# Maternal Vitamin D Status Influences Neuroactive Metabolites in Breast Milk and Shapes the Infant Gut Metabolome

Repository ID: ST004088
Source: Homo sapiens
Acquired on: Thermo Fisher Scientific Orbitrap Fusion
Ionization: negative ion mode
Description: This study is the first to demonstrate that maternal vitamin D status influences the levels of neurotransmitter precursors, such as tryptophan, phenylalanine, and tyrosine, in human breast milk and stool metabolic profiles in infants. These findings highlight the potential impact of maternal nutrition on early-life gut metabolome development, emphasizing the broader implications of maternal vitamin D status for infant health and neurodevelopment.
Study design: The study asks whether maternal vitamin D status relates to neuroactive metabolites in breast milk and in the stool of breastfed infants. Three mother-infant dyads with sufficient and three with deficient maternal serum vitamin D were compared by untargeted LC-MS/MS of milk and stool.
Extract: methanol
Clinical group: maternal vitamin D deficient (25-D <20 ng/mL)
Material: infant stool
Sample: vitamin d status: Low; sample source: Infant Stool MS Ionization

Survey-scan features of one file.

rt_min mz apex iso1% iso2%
22.70 116.9284 4.3e5 - -
22.71 436.2832 2.5e5 - -
22.73 116.9285 4.1e5 - -
22.75 639.3957 3.8e5 33 7
22.75 429.1950 1.5e5 - -
22.80 397.2051 2.1e5 24 -
22.88 116.9285 4.6e5 - -
23.20 389.0908 2.8e5 - -
23.30 532.3031 2.2e5 - -
23.33 531.2998 7.1e5 - -
23.33 116.9285 4.1e5 - -
23.42 297.2433 3.3e6 20 1
23.43 116.9285 4.1e5 - -
23.43 595.4939 1.9e5 41 8
23.43 365.2304 1.6e5 22 -
23.54 443.1743 2.5e5 23 -
23.63 413.2001 4.5e5 23 4
23.65 537.3281 2.4e5 28 6
23.68 429.2968 3.8e5 - -
23.74 116.9285 4.6e5 - -
23.82 116.9285 4.8e5 - -
23.87 328.2490 4.4e5 18 -
23.88 116.9285 4.8e5 - -
23.94 116.9285 4.6e5 - -
23.95 168.9894 7.0e5 - -
23.95 515.3048 2.7e5 - -
23.95 418.9732 2.0e5 - -
24.00 469.2264 1.9e5 30 -
24.01 116.9285 4.5e5 - -
24.08 116.9284 4.7e5 - -
24.11 116.9285 4.5e5 - -
24.17 116.9285 4.6e5 - -
24.20 116.9285 4.7e5 - -
24.23 462.9632 1.2e6 10 -
24.23 537.3281 2.7e5 27 5
24.29 585.2713 1.7e5 36 -
24.38 116.9285 4.7e5 - -
24.44 587.2871 3.0e5 35 7
24.45 116.9285 4.7e5 - -
24.53 116.9285 4.6e5 - -
